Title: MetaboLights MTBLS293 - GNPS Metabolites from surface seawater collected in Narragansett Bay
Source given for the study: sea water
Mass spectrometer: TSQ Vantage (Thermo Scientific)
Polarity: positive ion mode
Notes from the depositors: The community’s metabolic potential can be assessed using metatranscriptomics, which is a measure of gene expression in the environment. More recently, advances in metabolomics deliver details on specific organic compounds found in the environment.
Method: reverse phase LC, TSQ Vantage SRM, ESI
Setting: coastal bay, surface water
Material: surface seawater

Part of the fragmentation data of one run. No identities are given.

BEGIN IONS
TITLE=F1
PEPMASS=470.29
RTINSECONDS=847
453.09 999
452.35 52
436.36 31
435.18 443
434.66 72
215.12 107
END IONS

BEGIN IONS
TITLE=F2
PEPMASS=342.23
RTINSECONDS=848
323.91 218
307.10 454
306.16 81
288.98 999
271.11 371
253.27 140
235.16 205
208.72 152
191.34 75
164.08 120
END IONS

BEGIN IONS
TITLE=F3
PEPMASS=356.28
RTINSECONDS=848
339.20 257
337.96 349
320.80 422
307.34 515
306.61 291
274.96 274
216.85 252
199.08 415
140.06 962
123.03 999
END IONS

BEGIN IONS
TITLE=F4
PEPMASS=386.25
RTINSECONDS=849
377.71 237
368.86 272
368.18 553
357.41 172
351.17 226
344.80 237
333.14 725
322.89 999
305.10 531
263.23 362
END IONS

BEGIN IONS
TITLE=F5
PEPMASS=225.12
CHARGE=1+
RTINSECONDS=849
225.06 123
207.00 292
204.13 110
183.79 107
166.93 96
165.07 145
149.02 87
142.91 191
125.02 584
82.86 999
END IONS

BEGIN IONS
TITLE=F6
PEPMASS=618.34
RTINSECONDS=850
600.42 999
591.20 92
582.45 116
564.54 246
546.40 49
542.12 113
541.11 78
508.85 78
502.01 98
332.06 63
END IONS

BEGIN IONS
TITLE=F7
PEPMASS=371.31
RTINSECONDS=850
363.16 69
353.13 154
311.10 999
258.95 543
240.97 162
199.09 96
146.91 389
128.97 297
122.98 126
110.89 123
END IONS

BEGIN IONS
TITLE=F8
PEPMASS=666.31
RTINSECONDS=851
656.56 403
647.93 261
635.83 204
631.09 214
613.40 222
568.79 277
568.23 999
550.47 341
295.72 214
243.24 270
END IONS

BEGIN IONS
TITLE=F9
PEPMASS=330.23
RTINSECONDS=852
312.74 350
312.09 392
294.97 999
277.30 656
270.21 336
267.04 146
262.92 573
245.16 440
224.99 903
202.96 159
END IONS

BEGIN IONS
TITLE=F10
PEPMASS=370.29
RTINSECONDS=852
352.84 520
352.27 781
328.11 617
307.05 983
297.18 371
296.45 347
259.12 422
199.18 670
154.33 468
123.07 999
END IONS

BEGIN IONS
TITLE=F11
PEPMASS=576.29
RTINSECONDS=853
558.13 999
540.19 631
539.50 106
538.84 80
522.18 354
482.12 61
479.13 82
460.06 177
442.20 944
424.13 71
END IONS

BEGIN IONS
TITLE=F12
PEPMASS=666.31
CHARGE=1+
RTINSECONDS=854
658.13 539
649.37 259
648.18 284
615.43 999
569.23 319
519.18 507
511.15 549
481.04 537
423.70 252
409.16 503
END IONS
